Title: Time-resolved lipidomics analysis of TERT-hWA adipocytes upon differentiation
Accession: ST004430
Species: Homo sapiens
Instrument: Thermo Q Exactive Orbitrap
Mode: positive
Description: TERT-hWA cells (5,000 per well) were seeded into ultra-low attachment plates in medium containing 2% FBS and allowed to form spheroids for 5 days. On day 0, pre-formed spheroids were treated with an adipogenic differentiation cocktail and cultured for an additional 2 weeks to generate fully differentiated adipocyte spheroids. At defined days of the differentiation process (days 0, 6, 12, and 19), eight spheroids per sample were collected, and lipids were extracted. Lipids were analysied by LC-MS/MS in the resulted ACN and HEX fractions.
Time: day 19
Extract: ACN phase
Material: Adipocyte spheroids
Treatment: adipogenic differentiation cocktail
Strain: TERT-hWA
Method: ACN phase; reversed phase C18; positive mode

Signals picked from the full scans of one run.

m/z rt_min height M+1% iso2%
432.333 4.00 3.0e7 25 4
409.256 4.00 1.4e7 24 3
425.231 4.00 4.0e6 24 6
499.343 4.00 3.7e6 36 5
544.401 4.00 3.3e6 34 6
271.191 4.00 2.6e6 15 -
521.325 4.00 6.4e5 27 -
481.332 4.00 6.1e5 34 -
418.317 4.00 4.8e5 22 -
628.500 4.04 2.2e5 31 -
367.227 4.09 7.4e5 26 -
470.325 4.09 2.4e5 - -
374.269 4.13 4.3e5 25 -
402.301 4.13 3.0e5 - -
584.474 4.13 2.9e5 32 -
689.493 4.13 2.5e5 77 -
667.480 4.18 2.5e5 78 -
540.448 4.22 3.9e5 27 -
645.467 4.22 3.8e5 59 -
412.285 4.27 3.6e5 28 -
496.422 4.31 4.9e5 28 -
623.454 4.31 3.9e5 71 -
554.177 4.35 7.9e5 46 30
601.441 4.35 5.0e5 70 -
582.208 4.35 3.4e5 49 31
579.427 4.40 6.0e5 60 -
557.414 4.44 6.2e5 65 -
452.395 4.44 5.3e5 26 -
587.374 4.44 3.3e5 - -
622.411 4.44 3.0e5 - -
605.385 4.44 2.3e5 - -
530.385 4.49 3.3e5 - -
650.442 4.49 2.7e5 - -
256.264 4.49 2.6e5 - -
535.401 4.53 6.0e5 58 -
408.369 4.53 5.7e5 24 -
513.388 4.58 6.3e5 64 -
524.372 4.67 3.4e6 30 5
491.375 4.67 4.6e5 66 -
469.362 4.71 4.0e5 55 -
431.385 4.80 7.3e5 26 -
379.282 4.80 3.4e5 - -
447.348 4.80 2.7e5 45 -
393.290 4.80 2.7e5 20 -
374.222 4.85 2.6e5 - -
832.636 4.89 2.0e5 48 -
788.610 4.94 2.3e5 45 -
421.293 4.98 5.3e5 21 -
744.584 5.02 2.2e5 47 -
747.535 5.02 2.1e5 80 -
406.330 5.02 2.0e5 24 -
431.385 5.11 1.1e6 29 -
408.310 5.11 7.0e5 24 -
725.521 5.11 3.2e5 74 -
700.558 5.11 2.1e5 - -
703.509 5.16 3.7e5 89 -
681.495 5.21 4.8e5 62 -
656.532 5.21 2.3e5 - -
659.482 5.25 4.5e5 86 -
637.469 5.29 4.8e5 77 -
448.322 5.29 3.5e5 - -
612.505 5.29 1.9e5 - -
628.196 5.34 9.9e5 57 38
656.227 5.34 2.5e5 57 -
615.456 5.38 5.0e5 64 -
568.479 5.38 1.9e5 - -
593.443 5.43 5.3e5 64 -
284.295 5.47 7.1e5 17 -
634.447 5.47 4.6e5 - -
571.430 5.47 4.5e5 64 -
571.380 5.47 2.4e5 - -
358.251 5.52 2.4e5 24 -
524.453 5.52 1.9e5 - -
549.417 5.56 3.9e5 65 -
413.267 5.60 1.0e7 28 4
429.241 5.60 2.6e6 30 6
803.544 5.60 7.1e5 54 13
454.293 5.60 4.2e5 29 -
527.403 5.60 3.5e5 48 -
391.285 5.69 2.4e7 26 -
436.343 5.69 2.3e7 29 4
492.405 5.69 7.7e5 31 6
422.327 5.69 4.5e5 29 -
505.390 5.69 2.1e5 69 -
481.255 5.69 2.0e5 - -
562.366 5.74 3.1e5 39 -
560.424 5.74 3.0e5 44 -
450.358 5.74 2.8e5 29 -
483.377 5.74 2.0e5 42 -
477.333 5.78 7.5e5 - -
352.898 5.78 4.6e5 - -
472.436 5.78 2.0e5 - -
416.374 5.83 1.0e7 26 4
371.316 5.83 7.9e6 24 3
393.298 5.83 5.4e6 24 3
388.343 5.83 3.7e6 24 3
504.361 5.83 3.7e6 36 7
409.272 5.83 7.2e5 27 -
590.398 5.83 5.1e5 39 10
783.575 5.83 2.9e5 58 -
402.358 5.83 2.9e5 25 -
300.896 5.92 2.6e5 - -
545.340 5.96 3.7e5 - -
538.146 6.05 2.0e5 - -
478.179 6.10 2.6e5 38 22
476.330 6.19 2.4e6 - -
459.303 6.19 7.9e5 29 -
481.285 6.19 7.5e5 32 6
702.215 6.23 1.0e6 66 51
497.259 6.23 2.4e5 31 -
983.566 6.28 2.7e5 58 30
368.426 6.32 4.6e5 27 -
464.374 6.41 1.5e6 29 5
419.316 6.41 1.5e6 29 -
441.298 6.41 1.2e6 29 -
457.272 6.41 3.3e5 31 -
548.387 6.63 1.4e6 36 8
503.329 6.63 1.0e6 32 -
520.356 6.63 6.2e5 28 -
525.311 6.63 2.0e5 - -
312.326 6.81 2.8e5 23 -
255.059 6.81 2.1e5 - -
338.342 6.94 1.8e6 22 -
455.314 6.94 5.7e5 28 -
433.332 6.94 5.6e5 30 -
360.324 6.94 2.0e5 - -
478.390 7.08 6.8e5 30 -
575.374 7.08 2.2e5 - -
516.427 7.08 2.0e5 31 -
368.883 7.12 2.2e5 - -
552.198 7.17 9.9e5 46 30
612.164 7.17 2.3e5 50 41
776.233 7.21 6.0e5 67 52
702.508 7.39 4.0e5 43 -
492.406 7.43 4.3e6 33 6
447.348 7.48 5.1e6 31 4
469.330 7.48 4.6e6 30 5
485.304 7.48 1.1e6 32 6
576.406 7.74 3.4e5 46 -
470.421 7.79 3.4e5 31 -
556.861 7.79 2.8e5 - -
425.363 7.83 4.1e5 30 -
506.421 7.87 5.4e5 35 7
461.363 7.92 6.2e5 - -
483.345 7.92 5.9e5 32 6
826.545 7.96 1.0e6 44 13
852.561 7.96 3.7e5 48 16
549.489 7.96 3.2e5 39 -
809.519 7.96 2.6e5 38 -
831.501 8.01 2.3e5 54 -
876.561 8.05 2.6e5 54 -
850.252 8.18 3.8e5 77 62
734.498 8.23 1.0e6 42 11
516.427 8.23 3.3e5 31 -
521.382 8.23 2.6e5 30 -
490.393 8.32 2.3e5 26 -
626.217 8.36 1.3e6 56 39
462.363 8.36 2.6e5 30 -
467.317 8.36 2.2e5 25 -
675.544 8.49 4.4e5 40 11
847.604 8.49 3.6e5 44 -
553.390 8.54 4.4e5 32 -
678.508 8.54 4.0e5 41 11
531.409 8.54 3.2e5 31 -
730.539 8.58 1.5e7 44 11
701.560 8.58 4.6e5 39 11
704.523 8.67 5.5e6 42 10
688.492 8.72 2.9e6 41 10
752.521 8.72 1.1e6 44 -
726.505 8.72 4.7e5 42 9
820.508 8.72 2.1e5 54 -
759.588 8.76 4.3e6 43 11
570.548 8.76 1.2e6 37 9
764.544 8.76 8.6e5 45 12
742.562 8.76 5.7e5 45 -
786.526 8.76 4.3e5 44 -
755.558 8.76 4.1e5 - -
710.474 8.76 3.0e5 39 -
758.584 8.76 2.5e5 - -
662.476 8.80 2.7e5 37 -
1194.820 8.85 2.4e5 90 33
756.555 8.94 5.5e5 - -
780.555 9.08 5.7e5 46 -
880.592 9.08 2.0e5 41 -
854.577 9.12 1.2e6 53 15
577.520 9.12 4.0e5 41 -
859.532 9.12 3.9e5 49 -
837.550 9.12 2.8e5 41 -
881.514 9.12 2.0e5 52 -
689.560 9.16 2.4e5 42 -
738.508 9.21 3.3e5 42 -
925.272 9.21 2.2e5 81 -
924.272 9.21 2.1e5 - -
718.539 9.25 3.0e5 37 -
624.848 9.25 2.1e5 - -
559.434 9.43 2.5e5 - -
752.490 9.47 1.1e6 54 15
762.529 9.47 7.1e5 46 12
353.248 9.47 3.6e5 29 -
443.280 9.47 2.9e5 29 -
